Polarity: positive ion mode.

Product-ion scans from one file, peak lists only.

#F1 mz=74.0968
strong (>30%): 74.0968
